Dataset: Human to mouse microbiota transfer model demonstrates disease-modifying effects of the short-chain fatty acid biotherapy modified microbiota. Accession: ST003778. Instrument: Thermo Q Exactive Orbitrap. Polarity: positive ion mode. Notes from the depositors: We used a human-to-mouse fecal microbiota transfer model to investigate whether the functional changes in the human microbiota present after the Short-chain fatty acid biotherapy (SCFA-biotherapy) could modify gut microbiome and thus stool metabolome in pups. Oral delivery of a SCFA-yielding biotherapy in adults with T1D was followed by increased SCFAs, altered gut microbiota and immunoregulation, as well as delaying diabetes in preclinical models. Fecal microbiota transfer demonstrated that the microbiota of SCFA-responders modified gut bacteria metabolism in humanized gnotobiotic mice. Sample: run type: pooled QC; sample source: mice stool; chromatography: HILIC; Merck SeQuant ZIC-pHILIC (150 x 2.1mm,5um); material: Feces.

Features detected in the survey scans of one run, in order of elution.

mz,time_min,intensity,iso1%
398.2037,15.18,1.4e6,-
313.1395,15.18,1.1e6,-
387.1767,15.18,1.0e6,-
362.1924,15.19,1.1e6,-
381.1857,15.19,1.0e6,-
312.0832,15.21,5.2e6,14
330.1399,15.21,1.4e6,-
371.2295,15.23,4.2e6,24
335.0645,15.23,3.2e6,-
376.1836,15.23,3.1e6,30
302.1548,15.24,3.8e6,-
384.1510,15.24,2.7e6,-
354.2029,15.24,1.9e6,-
118.1033,15.24,1.7e6,-
88.0394,15.24,1.2e6,-
481.2150,15.24,1.2e6,-
173.0214,15.24,1.1e6,-
139.0556,15.26,1.8e6,-
347.1932,15.26,1.1e6,-
323.1324,15.27,1.1e6,-
336.0485,15.29,2.1e6,-
135.0484,15.29,1.3e6,-
307.1503,15.30,5.3e6,14
116.0345,15.30,1.8e6,-
285.1576,15.30,1.0e6,-
118.0795,15.32,5.4e6,-
130.1593,15.32,2.7e6,-
174.0879,15.32,2.6e6,-
118.0541,15.32,2.2e6,-
275.1361,15.32,2.2e6,-
118.0698,15.33,4.8e6,-
266.0876,15.33,4.7e6,-
386.2039,15.33,1.8e6,-
344.2549,15.33,1.5e6,-
127.0393,15.33,1.3e6,-
570.4234,15.33,1.0e6,-
118.0750,15.35,3.9e6,-
501.2307,15.35,2.2e6,-
118.1191,15.35,2.0e6,-
118.1043,15.35,1.8e6,-
405.1721,15.35,1.1e6,-
86.0601,15.36,2.4e6,-
289.1517,15.36,2.0e6,-
119.0838,15.38,2.6e6,-
373.1591,15.38,2.2e6,-
248.0592,15.38,1.5e6,-
139.0686,15.38,1.4e6,-
430.1933,15.38,1.1e6,-
315.1789,15.38,1.1e6,-
87.0442,15.39,4.9e6,-
232.0457,15.39,2.2e6,-
331.1499,15.39,2.1e6,-
177.1003,15.39,1.1e6,-
248.1135,15.41,4.9e6,-
205.0825,15.41,3.1e6,-
118.1220,15.41,1.8e6,-
143.0489,15.41,1.4e6,-
496.3010,15.42,4.4e6,-
460.2035,15.42,1.3e6,-
233.1250,15.42,1.3e6,-
122.0814,15.44,2.9e6,-
105.0742,15.44,2.7e6,-
86.0602,15.44,2.5e6,-
309.1663,15.44,1.1e6,-
118.0714,15.45,4.9e6,-
118.0997,15.45,3.8e6,-
262.1040,15.45,3.2e6,-
276.1666,15.45,3.1e6,-
522.2040,15.45,1.9e6,-
145.0500,15.45,1.6e6,-
329.1933,15.45,1.3e6,-
203.1146,15.47,4.9e6,-
212.1217,15.47,4.5e6,30
416.2151,15.47,2.2e6,-
447.2093,15.47,2.0e6,-
345.1652,15.48,4.6e6,26
148.0043,15.48,2.2e6,-
97.9915,15.48,2.1e6,-
227.1144,15.48,1.0e6,-
346.1348,15.48,1.0e6,-
128.0709,15.50,5.1e6,-
352.1606,15.50,2.1e6,-
260.0538,15.50,1.5e6,-
333.1782,15.50,1.3e6,-
234.0978,15.50,1.3e6,-
368.1936,15.50,1.1e6,-
163.0606,15.51,4.0e6,-
403.1350,15.51,3.0e6,-
129.0550,15.51,2.6e6,-
277.1401,15.51,2.4e6,-
415.1465,15.51,2.3e6,-
469.2036,15.51,1.4e6,-
302.0994,15.51,1.3e6,-
111.0443,15.51,1.2e6,-
204.0568,15.51,1.1e6,-
310.1767,15.53,2.5e6,-
248.1611,15.53,2.3e6,-
110.0603,15.53,1.3e6,-
280.1397,15.54,2.3e6,-
406.2199,15.54,1.6e6,-
383.1168,15.54,1.5e6,-
254.0697,15.54,1.3e6,-
572.3123,15.54,1.1e6,-
332.1575,15.56,4.9e6,-
327.1549,15.56,1.9e6,-
175.1083,15.56,1.5e6,-
318.1666,15.56,1.5e6,-
219.0273,15.56,1.4e6,-
238.0458,15.56,1.3e6,-
263.1245,15.56,1.2e6,-
338.1652,15.56,1.1e6,-
205.1190,15.57,2.9e6,-
285.1448,15.57,2.8e6,18
291.1550,15.57,2.4e6,-
162.0877,15.57,1.4e6,-
224.0672,15.57,1.2e6,-
305.1342,15.57,1.1e6,-
380.1837,15.57,1.0e6,-
283.1411,15.59,2.1e6,-
319.1506,15.60,2.5e6,-
191.0669,15.60,2.4e6,-
288.1200,15.60,2.1e6,-
184.0281,15.60,1.9e6,-
295.1657,15.60,1.2e6,-
272.1360,15.62,5.5e6,15
277.1229,15.64,3.4e6,-
336.1410,15.64,2.3e6,-
272.1595,15.64,1.9e6,-
316.1875,15.64,1.5e6,33
330.2030,15.65,3.2e6,-
220.0823,15.65,1.5e6,-
418.2308,15.65,1.4e6,-
274.0923,15.65,1.4e6,-
185.0775,15.65,1.0e6,-
150.0766,15.67,4.3e6,-
287.1363,15.67,3.8e6,-
238.0929,15.67,2.5e6,-
452.2152,15.67,1.9e6,-
168.0788,15.67,1.8e6,-
304.1511,15.67,1.3e6,-
299.1607,15.67,1.3e6,-
400.2081,15.67,1.1e6,-
195.0296,15.70,2.7e6,-
241.1190,15.70,1.8e6,-
382.1717,15.70,1.4e6,-
340.1877,15.70,1.2e6,-
234.1344,15.71,3.4e6,-
264.6194,15.71,2.3e6,-
231.0983,15.73,2.7e6,-
348.0709,15.73,1.9e6,-
343.1868,15.73,1.1e6,-
296.0985,15.74,4.8e6,10
246.1089,15.74,2.4e6,-
262.1407,15.74,1.5e6,-
382.1587,15.74,1.1e6,-
360.1765,15.76,3.7e6,-
445.1938,15.76,3.5e6,32
389.1195,15.76,1.8e6,-
342.1664,15.77,3.0e6,-
324.1296,15.77,2.7e6,20
290.0877,15.77,2.5e6,-
235.0930,15.77,1.3e6,-
218.1220,15.77,1.2e6,-
408.1658,15.79,1.8e6,-
269.1865,15.80,2.8e6,15
347.1933,15.80,1.1e6,-
399.1454,15.83,5.4e6,20
317.1461,15.83,4.7e6,15
354.1665,15.83,1.2e6,-
323.1455,15.85,4.9e6,-
198.0856,15.85,4.3e6,-
296.1614,15.85,1.8e6,-
367.1143,15.86,2.8e6,27
193.1636,15.86,1.5e6,-
242.1253,15.86,1.3e6,-
177.1004,15.86,1.2e6,-
344.1571,15.86,1.2e6,-
321.0662,15.88,1.2e6,-
113.0711,15.89,2.2e6,-
339.1546,15.89,1.4e6,-
312.1566,15.89,1.1e6,-
305.1469,15.91,3.5e6,-
370.1732,15.91,3.4e6,-
160.0801,15.91,3.4e6,-
214.0596,15.91,1.1e6,-
178.1081,15.91,1.1e6,-
392.1310,15.91,1.1e6,-
298.1040,15.92,4.2e6,-
233.1251,15.92,1.8e6,-
330.1189,15.92,1.6e6,-
209.1404,15.92,1.6e6,-
324.1923,15.92,1.6e6,-
176.1287,15.92,1.4e6,-
232.0822,15.92,1.3e6,-
429.2470,15.92,1.3e6,-
225.1241,15.92,1.3e6,-
287.1238,15.92,1.0e6,-
127.0688,15.94,3.6e6,-
492.1935,15.94,2.1e6,-
452.1772,15.96,1.3e6,-
110.0572,15.96,1.2e6,-
132.1023,15.96,1.1e6,-
114.1029,15.96,1.1e6,-
244.1662,15.97,2.2e6,-
303.1190,15.97,1.1e6,-
261.1566,15.99,2.5e6,16
275.1726,15.99,2.0e6,-
118.0614,15.99,1.2e6,-
295.1505,16.00,1.1e6,-
273.1201,16.02,1.4e6,-
266.1870,16.02,1.2e6,-
332.1570,16.03,1.7e6,-
366.1310,16.03,1.1e6,-
351.2114,16.05,1.7e6,19
267.1346,16.05,1.4e6,-
278.1870,16.05,1.2e6,-
428.2475,16.05,1.1e6,-
253.1189,16.05,1.1e6,-
286.1518,16.06,1.6e6,-
260.1358,16.06,1.5e6,-
289.1147,16.06,1.3e6,-
358.2095,16.06,1.1e6,-
294.1309,16.06,1.0e6,-
233.1502,16.08,4.4e6,14
257.1502,16.08,4.3e6,-
310.1768,16.08,2.6e6,-
319.1619,16.09,4.1e6,-
472.2086,16.09,2.3e6,-
307.1506,16.09,1.1e6,-
234.0438,16.11,1.1e6,-
427.2450,16.13,4.7e6,-
271.1289,16.13,2.1e6,-
307.0963,16.13,2.0e6,-
417.1860,16.13,1.9e6,-
283.1412,16.13,1.2e6,-
390.1999,16.13,1.2e6,-
486.1822,16.13,1.2e6,39
270.1006,16.13,1.1e6,-
286.1768,16.13,1.1e6,-
351.1768,16.14,5.1e6,-
219.1542,16.14,1.3e6,-
329.0985,16.14,1.2e6,-
391.1836,16.14,1.1e6,-
421.1454,16.14,1.1e6,-
335.1594,16.14,1.1e6,-
288.0767,16.16,1.1e6,-
314.1845,16.16,1.1e6,-
428.1774,16.17,1.1e6,-
291.1543,16.19,3.1e6,-
361.1550,16.19,2.3e6,-
221.0774,16.19,1.4e6,-
338.1844,16.19,1.3e6,-
407.2296,16.20,4.3e6,-
261.1449,16.20,3.4e6,-
171.1497,16.22,1.4e6,-
242.0666,16.22,1.0e6,-
304.1875,16.23,4.1e6,-
381.0799,16.25,1.4e6,-
296.1347,16.25,1.2e6,-
395.2019,16.25,1.1e6,-
98.0602,16.26,2.5e6,-
192.1390,16.26,1.2e6,-
334.1616,16.28,4.4e6,-
343.1606,16.28,1.6e6,-
271.1411,16.30,3.4e6,30
172.0723,16.30,1.1e6,-
197.0986,16.33,1.8e6,-
232.1662,16.33,1.2e6,-
241.0318,16.36,5.3e6,-
325.1610,16.36,2.2e6,-
309.1295,16.36,1.2e6,-
384.2330,16.39,4.3e6,17
264.0721,16.39,3.9e6,-
285.1570,16.39,1.6e6,-
290.1550,16.39,1.5e6,-
262.1519,16.42,2.3e6,-
267.1350,16.42,1.7e6,-
205.1191,16.42,1.4e6,-
304.1619,16.43,2.4e6,-
234.1455,16.43,2.1e6,-
284.1221,16.43,1.2e6,-
402.2021,16.43,1.0e6,-
317.1463,16.45,4.2e6,-
416.2157,16.47,1.5e6,-
185.0564,16.47,1.2e6,-
278.0877,16.48,2.4e6,-
277.1518,16.48,1.0e6,-
404.2149,16.50,3.6e6,25
148.0972,16.51,4.5e6,-
329.0986,16.51,4.0e6,20
531.2682,16.51,2.2e6,-
262.0500,16.51,1.8e6,-
258.1452,16.51,1.8e6,-
366.1879,16.51,1.3e6,-
275.1726,16.51,1.1e6,-
305.1468,16.53,1.6e6,-
292.1030,16.54,1.3e6,-
466.2156,16.54,1.1e6,-
377.1542,16.57,1.8e6,33
205.0826,16.59,1.3e6,-
276.1554,16.60,4.6e6,14
302.1548,16.60,1.6e6,-
253.1189,16.60,1.6e6,23
246.1090,16.60,1.4e6,-
204.1349,16.62,2.9e6,-
471.2201,16.65,1.4e6,-
344.1818,16.66,1.0e6,-
413.2291,16.66,1.0e6,-
329.1565,16.68,2.7e6,21
487.2519,16.68,1.1e6,-
393.2140,16.70,4.0e6,23
275.1603,16.70,1.2e6,-
321.1295,16.71,1.3e6,-
346.1765,16.73,1.0e6,-
372.1144,16.74,1.7e6,-
202.6335,16.76,1.1e6,-
132.1023,16.80,2.6e6,-
359.1675,16.80,1.8e6,-
241.1170,16.80,1.6e6,-
247.1051,16.80,1.3e6,-
403.2558,16.80,1.2e6,32
160.1337,16.80,1.1e6,-
285.1815,16.80,1.0e6,-
202.1320,16.82,5.1e6,-
527.1597,16.82,4.1e6,-
463.2044,16.83,2.8e6,-
310.1769,16.83,1.4e6,-
347.2294,16.85,2.8e6,18
320.1099,16.88,1.3e6,-
205.1191,16.89,2.1e6,-
546.2041,16.91,1.2e6,-
568.1857,16.93,2.0e6,27
563.2299,16.93,1.7e6,-
258.1452,16.93,1.4e6,-
420.1975,16.93,1.4e6,-
437.2405,16.94,2.6e6,22
191.1396,16.94,1.4e6,-
289.0674,16.94,1.3e6,-
277.1034,16.96,1.6e6,-
144.0659,16.96,1.4e6,-
309.0870,16.97,1.7e6,-
389.1918,16.99,1.4e6,-
227.1143,17.00,2.0e6,-
308.1283,17.00,1.6e6,-
555.2404,17.00,1.1e6,-
302.1719,17.02,1.7e6,-
190.1192,17.03,1.7e6,-
338.1751,17.03,1.1e6,-
279.1381,17.03,1.1e6,-
233.1508,17.05,2.2e6,-
363.1520,17.05,1.3e6,-
261.1449,17.05,1.3e6,-
235.1294,17.05,1.1e6,-
287.1431,17.05,1.1e6,-
319.1222,17.06,3.2e6,-
449.2404,17.06,2.4e6,-
345.1641,17.06,1.7e6,-
218.1255,17.06,1.4e6,-
198.1607,17.06,1.2e6,-
327.1475,17.08,1.8e6,-
453.2322,17.08,1.3e6,-
343.1869,17.08,1.2e6,-
279.1556,17.09,3.8e6,-
654.2457,17.09,2.2e6,30
816.2992,17.09,2.1e6,-
369.1785,17.09,1.6e6,-
362.1689,17.09,1.5e6,-
146.1656,17.09,1.1e6,-
637.3160,17.11,5.2e6,31
255.1708,17.11,5.1e6,13
685.2594,17.11,1.6e6,-
347.1674,17.12,2.4e6,22
319.1110,17.12,1.4e6,-
257.1503,17.12,1.3e6,-
279.6871,17.12,1.1e6,-
263.0878,17.14,4.7e6,13
357.1185,17.14,2.6e6,-
319.2005,17.14,2.3e6,-
319.1927,17.15,2.0e6,-
350.1442,17.15,1.8e6,-
272.6587,17.15,1.8e6,-
516.2055,17.15,1.4e6,-
391.1472,17.15,1.1e6,-
684.2563,17.17,5.1e6,-
293.1714,17.17,4.9e6,15
335.1569,17.17,2.5e6,22
342.1474,17.17,1.7e6,-
544.3104,17.18,1.3e6,-
242.1869,17.20,1.1e6,-
374.1200,17.20,1.0e6,-
272.1362,17.22,1.2e6,-
342.1436,17.22,1.2e6,-
689.2114,17.22,1.2e6,-
327.1230,17.22,1.1e6,-
391.1832,17.23,2.8e6,-
222.1090,17.25,3.3e6,-
390.1996,17.25,2.7e6,-
216.6143,17.25,1.0e6,-
209.1397,17.26,1.5e6,-
302.1353,17.26,1.0e6,-
